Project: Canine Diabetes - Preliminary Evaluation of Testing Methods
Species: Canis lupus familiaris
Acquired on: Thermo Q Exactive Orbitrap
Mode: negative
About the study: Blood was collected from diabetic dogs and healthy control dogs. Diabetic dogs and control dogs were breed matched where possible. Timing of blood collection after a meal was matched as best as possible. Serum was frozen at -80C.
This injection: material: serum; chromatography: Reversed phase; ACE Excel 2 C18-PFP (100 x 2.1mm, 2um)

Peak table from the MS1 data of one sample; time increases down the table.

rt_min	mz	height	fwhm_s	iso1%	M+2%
6.73	98.0245	2.4e5	57	-	-
6.73	113.0355	2.1e5	94	-	-
6.73	317.0655	1.6e5	2	14	28
6.73	327.0944	3.3e5	2	12	-
6.73	365.1355	9.8e4	2	-	-
6.74	130.0873	5.8e5	2	6	-
6.74	225.0880	2.3e5	3	11	-
6.74	200.1291	1.2e5	2	13	-
6.75	212.0540	9.4e4	3	-	-
6.75	343.0890	7.9e4	2	-	-
6.75	143.0713	2.0e5	2	-	-
6.75	315.0831	8.0e4	2	-	-
6.77	168.0666	1.1e5	2	-	-
6.77	207.0873	9.2e4	2	-	-
6.79	265.0828	8.6e4	2	-	-
6.80	129.0307	1.1e5	80	-	-
6.80	261.9848	7.9e4	2	-	-
6.80	235.0723	3.9e5	2	15	-
6.80	229.1191	1.2e5	2	-	-
6.80	217.9890	9.3e4	3	-	-
6.81	246.9916	7.8e4	5	-	-
6.81	284.0886	3.0e5	2	12	-
6.81	286.9842	1.5e5	3	11	-
6.82	330.0942	2.4e5	2	14	-
6.82	180.0415	7.8e4	83	-	-
6.84	157.0506	2.7e5	3	7	-
6.85	290.0339	2.0e5	2	13	-
6.85	239.1036	8.9e4	2	-	-
6.85	141.0306	2.9e5	92	-	-
6.86	182.0458	2.6e5	2	-	-
6.86	230.9967	1.4e5	3	-	-
6.87	131.0713	2.4e5	7	9	-
6.87	259.0133	8.7e4	5	-	-
6.87	197.0431	2.8e5	5	-	-
6.88	219.0774	8.4e4	3	-	-
6.88	470.1511	8.3e4	2	-	-
6.89	288.0183	1.9e5	4	11	-
6.90	206.0458	1.1e5	2	-	-
6.90	309.1567	8.4e4	2	-	-
6.92	127.0401	9.5e4	3	-	-
6.92	193.0539	8.7e4	3	-	-
6.93	218.0491	1.5e5	2	-	-
6.94	190.0510	1.4e5	2	-	-
6.94	171.1139	7.9e4	2	-	-
6.95	176.0386	5.8e5	3	10	6
6.95	181.0506	5.6e5	2	-	-
6.95	174.0560	4.1e5	2	-	-
6.95	242.0426	8.0e4	3	-	-
6.97	309.1088	1.2e5	2	25	-
6.98	308.1172	9.0e4	2	-	-
6.99	125.0357	2.3e5	98	-	-
6.99	92.0250	2.0e5	22	-	-
6.99	111.0199	1.7e5	101	-	-
6.99	123.0201	1.4e5	93	-	-
7.00	107.0250	1.4e5	91	-	-
7.00	226.0698	1.1e5	2	-	-
7.01	279.0984	9.0e4	2	23	-
7.01	307.0759	1.1e5	2	22	-
7.04	188.9863	4.0e5	6	7	5
7.04	310.1157	2.2e5	2	16	-
7.04	167.0325	1.7e5	2	-	-
7.04	213.0381	9.4e4	2	-	-
7.04	229.0028	8.0e4	2	-	-
7.06	306.1194	1.4e5	2	14	-
7.08	266.0201	9.9e4	2	-	-
7.08	244.0381	8.7e4	2	19	39
7.08	276.0488	3.2e5	2	12	-
7.09	275.0886	1.5e5	2	13	-
7.10	226.0697	1.6e5	2	-	-
7.10	116.0716	9.3e4	2	-	-
7.11	238.0179	3.7e5	2	10	-
7.11	227.1037	1.5e5	2	14	-
7.12	162.0230	8.4e4	3	17	-
7.12	259.0756	8.1e4	3	16	-
7.12	348.0757	1.6e5	2	19	-
7.12	233.0124	1.6e5	3	-	-
7.12	127.0514	1.0e5	89	-	-
7.13	108.0202	1.0e5	94	-	-
7.13	229.9763	1.0e5	3	-	-
7.14	176.0750	3.2e5	2	10	5
7.14	245.1140	8.3e4	2	-	-
7.14	232.9760	1.2e5	4	-	-
7.14	95.0247	8.6e4	77	-	-
7.16	308.1172	1.2e5	2	14	-
7.17	259.1298	2.4e5	2	10	-
7.17	165.0227	1.8e5	5	16	-
7.18	253.1193	4.9e5	2	13	-
7.18	204.9811	5.5e5	3	7	4
7.18	254.0128	8.7e4	2	-	-
7.18	251.1136	8.1e4	2	-	-
7.18	136.0517	1.4e5	83	-	-
7.19	209.0092	8.1e4	2	-	-
7.19	279.1018	2.1e5	2	13	-
7.20	229.1556	8.9e4	2	-	-
7.20	233.0124	2.2e5	4	-	-
7.23	219.0873	2.5e5	2	11	-
7.23	122.0361	2.0e5	83	-	-
7.23	141.0558	1.9e5	2	-	-
7.23	164.9569	1.2e5	79	-	-
7.23	157.0506	9.3e4	2	-	-
7.24	313.0565	5.9e5	2	18	3
7.24	352.9924	2.1e5	2	12	-
7.24	90.9923	9.8e4	2	-	-
7.24	346.9754	2.7e5	2	16	-
7.24	137.0600	2.3e5	2	9	-
7.24	328.9947	2.3e5	2	16	7
7.24	457.0244	2.1e5	2	20	11
7.24	79.9565	1.0e5	2	-	-
7.25	274.9762	3.0e5	3	9	35
7.25	123.9021	2.5e5	14	-	-
7.25	92.0066	2.3e5	46	-	-
7.25	144.0666	1.3e5	4	-	-
7.25	114.9362	8.4e4	15	-	-
7.25	261.0074	2.3e5	3	10	-
7.26	136.8629	5.4e5	9	-	-
7.26	248.0959	1.3e5	2	14	-
7.26	180.9235	8.7e4	7	-	-
7.27	125.8999	1.6e5	14	-	-
7.27	98.0245	2.0e5	9	-	-
7.28	230.9967	1.7e5	3	10	-
7.30	232.9146	9.9e4	66	-	-
7.31	92.0250	1.7e5	4	-	-
7.31	187.0612	1.4e5	2	9	-
7.31	143.0713	1.2e5	2	-	-
7.32	99.0449	1.3e5	2	-	-
7.32	143.0350	8.9e4	3	-	-
7.33	157.0506	1.0e5	3	-	-
7.34	92.0250	1.6e5	2	-	-
7.34	281.1117	1.5e5	2	11	-
7.34	238.0179	1.4e5	2	-	-
7.34	128.0354	9.5e4	45	-	-
7.35	216.9811	6.1e5	3	7	4
7.36	109.0407	1.9e5	101	8	-
7.38	164.0718	2.4e5	2	-	-
7.38	125.0245	1.2e5	2	-	-
7.38	134.0361	7.9e4	80	-	-
7.38	277.0021	1.7e5	2	11	-
7.38	234.1134	1.1e5	2	-	-
7.38	240.9788	9.0e4	5	-	-
7.39	92.0250	1.8e5	2	-	-
7.40	211.0612	3.5e5	2	13	-
7.40	212.0022	9.0e4	4	-	-
7.41	230.0493	1.2e5	2	13	-
7.41	365.1352	1.9e5	2	16	-
7.42	306.0053	1.1e5	2	21	-
7.43	190.0543	4.9e5	2	11	4
7.43	164.9474	1.1e5	2	-	-
7.43	251.1036	2.7e5	2	12	-
7.43	259.0134	2.0e5	5	10	-
7.43	291.0179	1.1e5	3	12	-
7.43	176.0644	7.8e4	6	17	-
7.43	92.0250	1.7e5	1	-	-
7.43	230.9967	1.1e5	3	-	-
7.44	202.0873	5.0e5	2	13	-
7.44	246.0770	4.5e5	2	16	-
7.44	403.1661	4.2e5	1	25	-
7.44	332.1502	4.1e5	2	19	-
7.44	110.0247	2.4e5	3	-	-
7.44	187.0142	1.6e5	5	-	-
7.44	186.0771	1.1e5	4	10	-
7.44	200.0720	1.0e5	2	-	-
7.45	265.0304	8.2e4	5	-	-
7.45	145.0507	2.7e5	3	8	-
7.45	92.0250	1.6e5	23	-	-
7.46	151.0400	2.5e5	3	-	-
7.46	203.9971	2.4e5	2	8	-
7.46	172.0980	2.0e5	2	9	-
7.47	98.0245	1.7e5	17	-	-
7.47	129.0307	8.7e4	25	-	-
7.47	124.0517	8.7e4	82	-	-
7.47	247.0280	2.3e5	2	11	-
7.47	204.0300	1.8e5	2	11	-
7.47	106.0409	3.1e5	119	-	-
7.47	239.0093	2.0e5	2	-	-
7.47	299.0706	2.0e5	2	15	-
7.47	311.0084	1.9e5	2	15	-
7.47	317.0253	1.1e5	2	11	-
7.48	230.1032	1.8e5	2	11	-
7.49	202.1085	5.0e5	2	9	-
7.50	166.9243	1.9e5	72	-	-
7.50	190.9284	4.5e5	78	-	-
7.51	164.9272	5.7e5	72	-	-
7.51	242.9433	4.5e5	67	-	-
7.51	158.9786	1.6e5	71	-	-
7.51	310.9311	8.3e4	63	-	-
7.51	146.9386	3.0e5	78	-	-
7.52	227.1037	2.4e5	2	13	-
7.52	216.0666	1.8e5	2	16	-
7.52	411.1267	1.8e5	2	19	-
7.52	172.0770	1.0e5	2	-	-
7.52	262.0719	9.8e4	2	14	-
7.53	304.9140	1.0e5	65	-	-
7.53	242.0501	1.0e5	2	13	-
7.53	208.0615	4.0e5	2	-	-
7.53	180.8996	9.4e4	77	-	-
7.54	145.0508	2.2e5	3	7	-
7.54	252.9788	9.3e4	3	-	-
7.54	175.9594	1.4e5	72	-	-
7.55	234.9739	6.3e5	3	9	10
7.55	261.0073	1.4e5	2	12	-
